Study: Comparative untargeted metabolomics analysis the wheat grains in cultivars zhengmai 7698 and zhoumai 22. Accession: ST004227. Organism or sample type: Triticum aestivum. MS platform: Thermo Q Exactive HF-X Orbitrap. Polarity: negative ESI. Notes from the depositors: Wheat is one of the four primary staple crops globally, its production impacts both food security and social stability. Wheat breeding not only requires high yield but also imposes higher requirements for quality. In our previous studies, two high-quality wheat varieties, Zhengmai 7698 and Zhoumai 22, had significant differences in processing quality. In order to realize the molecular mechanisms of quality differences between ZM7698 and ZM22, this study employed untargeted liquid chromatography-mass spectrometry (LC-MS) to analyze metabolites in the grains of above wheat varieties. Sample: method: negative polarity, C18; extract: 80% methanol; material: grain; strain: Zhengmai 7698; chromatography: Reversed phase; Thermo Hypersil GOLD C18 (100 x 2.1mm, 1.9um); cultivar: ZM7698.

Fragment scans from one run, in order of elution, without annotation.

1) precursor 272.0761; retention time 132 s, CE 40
62.0522, 1853; 82.1160, 1950; 128.0356, 3552; 143.0468, 2411; 204.0870, 9999; 226.0044, 2842; 256.2780, 2517

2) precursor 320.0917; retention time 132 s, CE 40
60.1796, 2654; 178.0782, 2717; 215.4822, 3161; 215.6597, 3679; 215.7004, 9999; 215.7434, 3200; 221.5838, 7089; 221.6050, 3755; 300.9933, 4675; 320.0952, 3772

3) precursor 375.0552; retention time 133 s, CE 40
111.0087, 6860; 113.8496, 2334; 139.8795, 2210; 191.0215, 9999; 214.8524, 2583; 214.8913, 9564; 214.9301, 4328; 214.9688, 2049; 270.9856, 9735; 300.9906, 4714

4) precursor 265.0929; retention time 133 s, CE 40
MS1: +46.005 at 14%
59.0132, 6152; 71.0130, 2566; 89.0238, 3413; 101.0242, 2392; 103.0398, 2318; 119.0356, 1883; 178.9433, 3503; 216.7818, 2795; 216.8213, 3042; 265.0932, 9999

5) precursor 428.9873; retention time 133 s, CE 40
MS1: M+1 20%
111.0087, 1487; 198.9833, 1719; 212.9994, 1550; 214.1953, 9999; 214.2216, 3254; 232.9911, 3442; 300.9667, 1578; 301.0066, 2107; 338.9957, 2215; 410.9790, 1449

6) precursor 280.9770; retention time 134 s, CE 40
86.9689, 1360; 87.0076, 9999; 126.9892, 1782; 127.0016, 4431; 151.0005, 1636; 176.9775, 5029; 194.9902, 2265; 213.0014, 4821; 214.1926, 1867; 234.9836, 2512

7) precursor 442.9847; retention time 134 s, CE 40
87.0082, 2147; 111.0090, 6904; 142.9668, 2005; 191.0192, 9999; 214.1684, 3508; 214.2092, 4494; 234.9541, 6806; 268.9612, 1570; 338.9667, 6093; 442.9866, 2993

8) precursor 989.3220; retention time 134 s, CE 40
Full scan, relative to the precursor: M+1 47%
216.0099, 9999; 267.1880, 960; 293.1973, 1063; 300.9956, 2147; 854.7397, 1117

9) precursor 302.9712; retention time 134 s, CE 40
87.0082, 4868; 111.0086, 5161; 127.0012, 4924; 148.9841, 9999; 158.9385, 6620; 191.0211, 9472; 198.9836, 6835; 234.9865, 6240; 300.9818, 5595; 302.9755, 4460

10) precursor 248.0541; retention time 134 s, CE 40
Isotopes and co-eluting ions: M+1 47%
96.9600, 4716; 119.0503, 2066; 125.0352, 1379; 128.0356, 2098; 163.0404, 2358; 180.0661, 9999; 202.0508, 1902

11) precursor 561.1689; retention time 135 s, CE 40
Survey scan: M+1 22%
164.1854, 1565; 248.7964, 1495; 300.9818, 9999; 432.4187, 1405; 561.1744, 4919

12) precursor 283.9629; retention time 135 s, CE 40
62.3763, 1837; 88.8127, 1830; 135.5980, 1424; 140.3624, 1521; 159.8355, 1931; 216.4121, 1656; 217.4930, 9999; 217.5196, 3464

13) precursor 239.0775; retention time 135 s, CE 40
70.1022, 2815; 158.9261, 4401; 166.9123, 9999; 195.0299, 5424

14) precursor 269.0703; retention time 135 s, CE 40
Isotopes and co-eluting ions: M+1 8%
89.0063, 2617; 114.9516, 1118; 133.0506, 913; 149.0288, 3051; 167.0379, 4965; 172.9775, 977; 200.9728, 1600; 216.9056, 4948; 216.9317, 1256; 269.0707, 9999

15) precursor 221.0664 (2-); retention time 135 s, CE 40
92.9946, 8539; 101.0239, 2367; 113.0022, 4011; 150.9487, 2375; 174.9202, 2846; 192.9312, 5639; 215.1219, 5258; 215.1481, 9999; 221.0696, 4685; 300.9907, 4968

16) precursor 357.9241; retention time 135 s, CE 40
53.0324, 1481; 99.0487, 1927; 128.0353, 1911; 247.1930, 1658; 300.9899, 9999

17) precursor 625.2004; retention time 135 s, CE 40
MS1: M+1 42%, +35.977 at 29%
62.9827, 4438; 76.9165, 4240; 141.1278, 4065; 189.1470, 3881; 300.9675, 9999; 301.0067, 8695; 309.1861, 4924

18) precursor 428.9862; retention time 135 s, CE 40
81.8945, 5510; 111.0081, 9716; 157.1111, 5930; 176.8344, 5865; 198.9840, 8794; 232.9904, 9999; 267.1109, 5628; 301.0017, 6349; 410.9770, 8711; 424.1730, 5868

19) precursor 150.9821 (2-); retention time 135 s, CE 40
59.0126, 6475; 71.0127, 8865; 89.0233, 9999; 101.0233, 7906; 106.9920, 2794; 107.0494, 1924; 108.0193, 4522; 122.9522, 1481; 123.0444, 2056; 136.0157, 5827

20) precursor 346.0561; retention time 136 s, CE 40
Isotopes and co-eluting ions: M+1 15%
68.0393, 735; 78.9580, 9999; 96.9695, 2107; 134.0479, 2300; 217.0178, 6240; 251.7980, 871; 300.9736, 983; 301.0049, 1203; 319.9219, 799; 346.0571, 6850

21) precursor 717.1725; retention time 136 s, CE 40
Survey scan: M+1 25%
76.9082, 705; 213.9433, 9999; 213.9682, 955; 300.9661, 1048; 301.0058, 1616

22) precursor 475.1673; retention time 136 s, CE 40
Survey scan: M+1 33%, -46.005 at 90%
212.1738, 894; 215.0397, 1571; 215.0645, 9999; 300.9898, 2966; 303.2455, 873; 427.3392, 1026; 429.1688, 1031

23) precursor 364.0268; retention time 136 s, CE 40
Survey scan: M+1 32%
87.0082, 3142; 140.9544, 3017; 150.0176, 3000; 208.9235, 3144; 215.0377, 9999; 215.0750, 5678; 260.0170, 6630; 271.7610, 2795; 301.0009, 3838; 364.0261, 3901

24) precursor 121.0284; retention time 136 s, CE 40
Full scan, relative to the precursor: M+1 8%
53.8647, 727; 62.4291, 659; 62.4322, 971; 67.7677, 659; 68.0183, 643; 74.4421, 574; 87.6341, 646; 90.5115, 596; 90.6901, 599; 121.0284, 9999

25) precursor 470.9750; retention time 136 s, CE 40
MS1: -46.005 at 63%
56.0227, 3654; 111.9652, 3681; 240.9734, 9999; 470.9755, 7104

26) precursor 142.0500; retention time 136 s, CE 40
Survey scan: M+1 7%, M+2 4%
75.7978, 9999; 98.7010, 8969

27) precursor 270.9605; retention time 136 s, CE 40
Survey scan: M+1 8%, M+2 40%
87.0077, 9198; 127.0014, 1753; 144.9673, 1476; 151.0009, 1203; 166.9479, 6132; 184.9599, 5327; 210.9405, 1390; 213.0036, 3542; 216.7658, 9999; 270.9639, 4592

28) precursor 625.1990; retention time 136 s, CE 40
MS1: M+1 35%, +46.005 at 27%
217.9216, 9999; 217.9477, 5429; 300.9794, 3320; 301.0106, 3266

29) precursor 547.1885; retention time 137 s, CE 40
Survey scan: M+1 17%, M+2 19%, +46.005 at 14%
59.0131, 2169; 89.0246, 2095; 108.8664, 1672; 151.0621, 6347; 301.0013, 9999; 483.5262, 1930; 547.1913, 9008

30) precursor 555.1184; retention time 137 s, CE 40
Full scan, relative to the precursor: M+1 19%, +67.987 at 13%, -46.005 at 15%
87.0086, 2790; 213.0044, 3708; 214.0950, 9999; 214.1212, 5009; 283.9894, 974; 300.9807, 3842; 301.9281, 1085; 363.1018, 1141; 519.1877, 1215
